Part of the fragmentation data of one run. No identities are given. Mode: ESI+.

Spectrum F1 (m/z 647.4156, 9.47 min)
{191.175, 16.6} {235.092, 14.6} {235.135, 34.0} {253.088, 14.9} {281.141, 29.5} {475.252, 15.5} {587.392, 16.4} {588.405, 15.5} {645.464, 24.0} {647.414, 100.0}

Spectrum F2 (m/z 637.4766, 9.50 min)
{223.143, 64.6} {269.151, 72.9} {311.154, 35.9} {353.201, 34.4} {381.272, 100.0} {382.270, 34.1} {423.279, 70.3} {441.299, 58.3} {465.323, 45.0} {553.422, 70.5}

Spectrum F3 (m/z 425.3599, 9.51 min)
{233.228, 2.7} {253.191, 3.0} {298.190, 2.7} {303.268, 2.7} {381.314, 3.5} {406.355, 3.7} {411.363, 4.0} {423.327, 5.9} {423.365, 6.5} {425.359, 100.0}

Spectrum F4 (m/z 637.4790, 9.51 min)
{251.136, 43.5} {269.151, 90.2} {353.206, 69.0} {363.262, 44.9} {381.275, 100.0} {382.283, 35.4} {423.283, 38.9} {441.297, 43.3} {465.328, 54.7} {553.427, 44.3}

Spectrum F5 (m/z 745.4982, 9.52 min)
{241.074, 19.1} {379.220, 14.2} {563.364, 14.4} {601.509, 12.6} {602.523, 16.5} {663.499, 24.1} {685.482, 29.3} {686.480, 14.6} {743.508, 19.7} {745.493, 100.0}

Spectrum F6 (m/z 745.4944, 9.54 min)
{308.294, 13.3} {375.118, 21.2} {550.518, 21.4} {602.518, 22.9} {605.549, 16.9} {663.499, 26.5} {685.473, 59.9} {686.478, 42.9} {743.508, 15.7} {745.492, 100.0}

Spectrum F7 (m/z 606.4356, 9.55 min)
{217.123, 7.2} {276.160, 41.0} {304.157, 30.1} {305.158, 10.4} {322.163, 100.0} {323.168, 19.2} {434.288, 26.9} {435.295, 7.1} {546.416, 11.7} {606.432, 23.0}

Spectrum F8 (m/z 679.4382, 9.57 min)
{237.071, 16.2} {239.091, 76.9} {240.093, 12.5} {295.159, 12.2} {409.349, 13.1} {507.305, 14.2} {568.314, 13.4} {619.431, 15.1} {677.418, 39.5} {679.439, 100.0}

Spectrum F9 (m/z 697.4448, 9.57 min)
{207.101, 19.8} {344.094, 19.4} {355.097, 25.4} {359.125, 78.7} {373.102, 33.4} {387.119, 100.0} {388.120, 49.8} {419.141, 49.6} {665.418, 22.8} {695.461, 22.5}

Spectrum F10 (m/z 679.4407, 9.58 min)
{237.076, 69.2} {239.094, 57.8} {257.106, 27.8} {313.164, 22.1} {507.289, 18.6} {619.417, 29.7} {676.463, 18.3} {677.430, 37.2} {677.513, 16.6} {679.441, 100.0}

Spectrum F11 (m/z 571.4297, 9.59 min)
{176.094, 17.6} {185.083, 30.0} {195.066, 29.5} {199.060, 18.1} {213.077, 91.2} {269.137, 20.8} {279.100, 17.9} {288.095, 18.4} {569.397, 17.4} {571.434, 100.0}

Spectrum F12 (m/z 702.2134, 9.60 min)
{223.063, 29.2} {285.010, 21.0} {299.062, 56.2} {300.061, 16.9} {341.018, 24.6} {355.070, 100.0} {356.072, 33.5} {357.071, 22.9} {359.027, 48.0} {360.031, 25.6}

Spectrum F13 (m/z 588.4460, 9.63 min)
{193.050, 14.1} {195.065, 15.7} {211.060, 12.3} {213.076, 100.0} {214.078, 8.7} {215.076, 4.8} {479.262, 14.0}

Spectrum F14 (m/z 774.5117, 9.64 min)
{184.073, 9.9} {295.118, 7.7} {334.163, 8.1} {335.161, 6.1} {662.393, 6.5} {714.496, 11.3} {715.490, 12.9} {771.614, 8.4} {772.500, 21.3} {774.513, 100.0}

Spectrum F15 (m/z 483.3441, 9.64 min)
{191.068, 14.8} {217.051, 18.4} {219.178, 11.4} {437.336, 34.8} {439.354, 12.8} {449.290, 10.9} {468.321, 90.0} {469.327, 18.4} {481.366, 16.5} {483.343, 100.0}

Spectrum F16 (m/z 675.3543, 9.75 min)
{191.103, 3.1} {276.165, 2.1} {294.133, 3.0} {345.177, 4.7} {534.258, 5.8} {576.493, 2.3} {593.283, 3.8} {615.339, 14.6} {616.331, 4.2} {675.352, 100.0}

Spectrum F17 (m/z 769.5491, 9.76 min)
{260.160, 22.3} {271.131, 24.0} {276.268, 47.9} {288.154, 23.6} {306.164, 43.2} {315.214, 23.9} {334.162, 100.0} {352.170, 56.7} {477.316, 32.5} {769.545, 76.0}

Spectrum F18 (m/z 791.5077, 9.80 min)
{375.121, 54.1} {389.129, 26.2} {417.132, 23.6} {431.143, 24.0} {449.158, 100.0} {493.388, 96.9} {494.391, 21.4} {603.537, 25.4} {728.520, 19.8} {788.543, 22.8}

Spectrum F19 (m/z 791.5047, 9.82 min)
{375.124, 44.1} {389.135, 33.5} {431.140, 35.6} {449.153, 84.7} {493.388, 100.0} {494.392, 58.0} {603.539, 39.3} {787.538, 43.9} {788.551, 42.5} {789.543, 41.0}

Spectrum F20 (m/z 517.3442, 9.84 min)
{181.056, 11.1} {230.114, 9.7} {251.048, 18.8} {307.109, 84.9} {308.110, 35.1} {363.172, 100.0} {364.172, 17.5} {381.180, 8.6} {407.235, 7.8} {515.435, 13.0}

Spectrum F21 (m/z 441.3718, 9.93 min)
{175.151, 100.0} {189.169, 92.3} {203.172, 61.3} {221.166, 47.5} {231.219, 60.2} {243.207, 83.4} {255.210, 53.0} {257.228, 94.5} {301.217, 48.6} {371.287, 68.5}

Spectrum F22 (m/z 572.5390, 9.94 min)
{177.095, 10.8} {239.167, 12.2} {269.114, 10.9} {287.134, 11.2} {291.076, 12.8} {385.354, 12.4} {552.473, 14.5} {552.644, 10.8} {570.475, 19.3} {572.539, 100.0}

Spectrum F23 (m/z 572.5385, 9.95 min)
{179.143, 14.9} {181.129, 13.4} {181.162, 12.2} {211.244, 17.2} {261.063, 14.6} {384.146, 25.4} {439.206, 26.3} {495.263, 12.6} {553.468, 26.7} {572.543, 100.0}

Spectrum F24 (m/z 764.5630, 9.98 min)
{184.101, 2.4} {305.151, 5.9} {490.175, 2.4} {491.398, 2.4} {493.383, 4.3} {577.524, 3.1} {705.538, 5.2} {748.586, 2.5} {762.585, 3.5} {764.566, 100.0}

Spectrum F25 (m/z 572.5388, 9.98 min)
{190.109, 9.1} {273.183, 8.3} {293.155, 9.1} {315.196, 11.0} {333.175, 8.7} {366.258, 9.8} {439.199, 10.9} {469.191, 8.3} {555.479, 9.0} {572.534, 100.0}

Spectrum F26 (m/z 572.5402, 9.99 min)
{188.139, 10.4} {203.176, 11.4} {214.177, 10.5} {245.054, 11.5} {271.207, 12.9} {296.256, 11.5} {528.480, 12.1} {552.472, 12.9} {556.436, 11.3} {572.540, 100.0}

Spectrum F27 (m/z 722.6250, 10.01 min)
{201.169, 6.0} {239.055, 6.8} {276.275, 6.1} {303.224, 8.5} {305.175, 6.4} {539.525, 12.0} {719.455, 7.8} {719.981, 7.2} {720.483, 10.2} {722.622, 100.0}

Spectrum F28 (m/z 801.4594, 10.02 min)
{311.109, 18.1} {492.176, 34.8} {493.174, 14.0} {533.255, 51.9} {534.260, 8.5} {592.267, 60.4} {593.275, 100.0} {594.282, 33.6} {741.539, 10.6} {801.456, 64.4}

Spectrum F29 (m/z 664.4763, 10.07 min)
{234.144, 13.9} {372.247, 8.3} {380.206, 17.3} {440.227, 8.0} {492.327, 15.4} {508.352, 8.0} {550.363, 9.1} {552.353, 81.0} {662.497, 23.6} {664.477, 100.0}

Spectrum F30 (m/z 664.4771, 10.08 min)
{260.126, 10.1} {278.142, 18.1} {373.270, 9.5} {380.207, 18.9} {492.327, 15.0} {552.351, 54.8} {553.359, 29.5} {622.459, 9.9} {662.498, 17.9} {664.480, 100.0}

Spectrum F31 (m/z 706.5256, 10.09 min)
{352.141, 9.8} {370.150, 16.3} {428.374, 9.6} {464.269, 11.5} {482.276, 17.9} {483.276, 8.9} {548.413, 7.4} {594.400, 55.5} {595.402, 18.4} {706.526, 100.0}

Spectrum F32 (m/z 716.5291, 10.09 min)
{193.083, 26.9} {221.078, 31.8} {247.060, 21.8} {265.069, 17.0} {267.086, 100.0} {274.179, 18.5} {285.091, 47.6} {425.270, 22.3} {426.273, 17.4} {573.483, 26.8}

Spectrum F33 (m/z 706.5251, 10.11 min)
{283.281, 8.4} {284.283, 6.2} {436.264, 8.9} {464.261, 9.7} {465.259, 6.3} {482.276, 13.3} {483.275, 7.0} {594.398, 49.2} {595.414, 13.6} {706.525, 100.0}

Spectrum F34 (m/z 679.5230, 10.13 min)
{279.133, 40.0} {335.196, 58.7} {353.206, 30.8} {391.260, 100.0} {392.260, 67.8} {409.266, 46.5} {465.331, 87.3} {521.392, 59.7} {595.463, 64.3} {679.517, 27.7}

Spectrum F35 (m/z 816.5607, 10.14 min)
{265.106, 21.8} {281.107, 11.4} {283.119, 45.4} {285.114, 5.7} {344.151, 8.7} {756.536, 6.6} {757.530, 8.0} {814.554, 18.7} {815.030, 17.5} {816.559, 100.0}

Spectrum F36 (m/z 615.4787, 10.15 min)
{177.089, 87.1} {193.119, 100.0} {194.119, 12.6} {225.077, 15.6} {241.073, 15.9} {309.200, 54.7} {337.238, 84.5} {377.315, 18.3} {469.349, 35.5} {497.381, 14.1}

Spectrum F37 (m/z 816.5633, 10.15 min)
{265.109, 7.2} {283.115, 28.4} {293.174, 5.7} {316.157, 6.8} {362.161, 9.4} {380.173, 7.6} {754.515, 7.4} {814.536, 17.2} {815.037, 5.6} {816.557, 100.0}

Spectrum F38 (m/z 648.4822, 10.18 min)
{190.121, 18.9} {226.121, 31.7} {245.119, 16.3} {286.144, 100.0} {304.156, 37.3} {322.166, 22.0} {350.160, 19.4} {378.226, 82.0} {406.224, 24.8} {434.284, 37.5}

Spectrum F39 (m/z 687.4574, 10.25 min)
{257.093, 29.6} {277.108, 15.2} {313.082, 34.2} {317.113, 60.7} {327.101, 12.0} {345.109, 79.0} {346.107, 11.9} {377.134, 100.0} {409.170, 17.9} {423.372, 17.5}

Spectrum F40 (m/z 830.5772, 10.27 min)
{191.078, 8.0} {277.108, 9.2} {297.132, 7.4} {334.161, 8.1} {335.170, 13.1} {339.093, 7.9} {770.554, 13.7} {771.556, 9.4} {828.562, 21.5} {830.573, 100.0}

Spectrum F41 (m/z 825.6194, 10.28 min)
{288.162, 21.4} {306.165, 25.7} {314.137, 17.6} {332.148, 18.9} {334.165, 100.0} {335.167, 44.5} {350.165, 28.8} {352.175, 80.3} {353.176, 18.9} {823.577, 18.1}

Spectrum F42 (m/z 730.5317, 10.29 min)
{219.212, 16.8} {237.076, 28.7} {239.093, 72.5} {257.101, 25.6} {294.136, 19.1} {391.283, 44.9} {392.285, 18.0} {477.315, 19.2} {728.504, 20.6} {730.525, 100.0}

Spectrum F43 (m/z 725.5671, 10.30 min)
{248.126, 17.4} {266.135, 18.8} {277.130, 12.4} {280.147, 11.8} {290.138, 18.4} {294.133, 100.0} {295.140, 17.7} {312.150, 13.9} {336.144, 26.5} {723.547, 13.9}

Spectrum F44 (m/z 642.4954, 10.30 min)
{184.063, 20.2} {195.064, 16.8} {202.069, 19.1} {211.060, 40.8} {213.077, 100.0} {229.072, 13.1} {253.066, 13.5} {296.190, 16.3} {314.195, 36.5} {398.327, 30.9}

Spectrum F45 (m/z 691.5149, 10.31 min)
{177.059, 100.0} {257.095, 13.5} {314.087, 13.7} {317.108, 23.8} {378.133, 19.8} {391.259, 17.2} {437.357, 13.8} {521.392, 15.1} {674.502, 15.7} {689.493, 26.0}

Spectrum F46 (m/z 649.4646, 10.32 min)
{213.078, 5.9} {214.079, 4.0} {365.195, 3.7} {535.327, 10.4} {536.348, 3.3} {537.336, 16.8} {538.342, 5.5} {589.442, 5.3} {647.450, 27.1} {649.464, 100.0}

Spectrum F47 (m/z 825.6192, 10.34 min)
{288.156, 12.1} {290.175, 6.3} {306.169, 18.7} {316.157, 13.1} {332.147, 11.5} {334.163, 100.0} {335.172, 21.9} {352.176, 42.9} {353.177, 9.0} {529.372, 5.9}

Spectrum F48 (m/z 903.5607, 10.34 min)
{533.256, 29.6} {547.237, 36.0} {593.273, 87.9} {607.247, 40.6} {609.271, 25.9} {623.244, 34.8} {626.260, 26.2} {885.544, 50.4} {901.555, 65.5} {903.558, 100.0}

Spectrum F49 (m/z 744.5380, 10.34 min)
{264.273, 10.1} {269.095, 7.6} {305.208, 7.5} {323.220, 9.1} {546.523, 7.1} {632.408, 8.8} {666.527, 9.5} {684.496, 9.4} {742.521, 20.4} {744.534, 100.0}

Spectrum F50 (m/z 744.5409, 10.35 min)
{251.088, 10.1} {253.104, 8.9} {264.270, 9.2} {308.148, 17.0} {309.157, 9.0} {633.407, 12.2} {684.510, 11.6} {688.513, 11.4} {742.525, 20.1} {744.537, 100.0}

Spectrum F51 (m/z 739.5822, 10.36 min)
{234.157, 6.2} {262.142, 6.9} {280.154, 7.0} {288.122, 8.3} {290.139, 18.3} {306.135, 16.7} {308.148, 100.0} {309.150, 16.2} {310.155, 8.4} {411.360, 6.1}

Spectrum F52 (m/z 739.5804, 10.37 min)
{234.149, 8.4} {244.135, 12.8} {262.145, 9.8} {280.156, 6.4} {288.119, 5.6} {290.140, 14.1} {306.133, 14.7} {308.149, 100.0} {309.154, 19.2}

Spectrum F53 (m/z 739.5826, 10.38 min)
{216.138, 6.2} {244.131, 11.2} {262.142, 13.9} {280.157, 11.0} {288.122, 5.6} {290.138, 27.0} {306.134, 8.7} {308.149, 100.0} {309.152, 23.5} {310.156, 8.5}

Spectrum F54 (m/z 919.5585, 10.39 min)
{551.261, 50.4} {552.268, 45.9} {581.239, 55.1} {582.241, 33.3} {625.262, 33.9} {639.286, 41.2} {641.270, 100.0} {642.267, 38.2} {917.561, 66.4} {919.557, 78.7}

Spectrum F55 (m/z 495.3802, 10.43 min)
{229.137, 9.0} {262.968, 8.4} {279.162, 7.8} {335.178, 8.2} {463.268, 7.1} {463.354, 77.4} {464.351, 29.2} {475.442, 8.4} {493.454, 7.9} {495.378, 100.0}

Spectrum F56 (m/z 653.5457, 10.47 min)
{192.137, 19.7} {220.096, 9.7} {236.125, 15.3} {262.107, 66.0} {263.109, 12.0} {264.123, 100.0} {265.126, 12.8} {280.116, 30.8} {282.134, 22.5} {544.355, 22.4}

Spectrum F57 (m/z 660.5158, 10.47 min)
{227.088, 4.1} {279.193, 4.3} {429.381, 5.3} {430.375, 5.6} {434.245, 4.7} {545.353, 6.6} {546.377, 35.1} {547.385, 7.0} {657.492, 20.9} {658.499, 100.0}

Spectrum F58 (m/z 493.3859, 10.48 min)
{174.119, 7.4} {205.003, 7.9} {223.125, 11.6} {266.202, 7.8} {269.132, 27.7} {338.798, 7.9} {377.364, 9.7} {381.260, 100.0} {382.260, 23.4} {493.385, 78.8}

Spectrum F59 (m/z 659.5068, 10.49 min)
{227.092, 23.4} {429.367, 18.2} {434.250, 15.3} {544.362, 22.4} {545.360, 18.1} {546.371, 65.7} {547.381, 34.7} {656.485, 54.9} {657.497, 41.1} {659.505, 100.0}

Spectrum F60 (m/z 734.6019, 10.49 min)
{245.167, 14.4} {260.124, 15.2} {273.199, 16.2} {288.123, 23.4} {306.136, 12.9} {308.149, 20.2} {317.187, 24.8} {345.181, 100.0} {346.183, 49.5} {363.190, 23.0}

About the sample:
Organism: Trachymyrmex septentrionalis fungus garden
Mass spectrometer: maXis
This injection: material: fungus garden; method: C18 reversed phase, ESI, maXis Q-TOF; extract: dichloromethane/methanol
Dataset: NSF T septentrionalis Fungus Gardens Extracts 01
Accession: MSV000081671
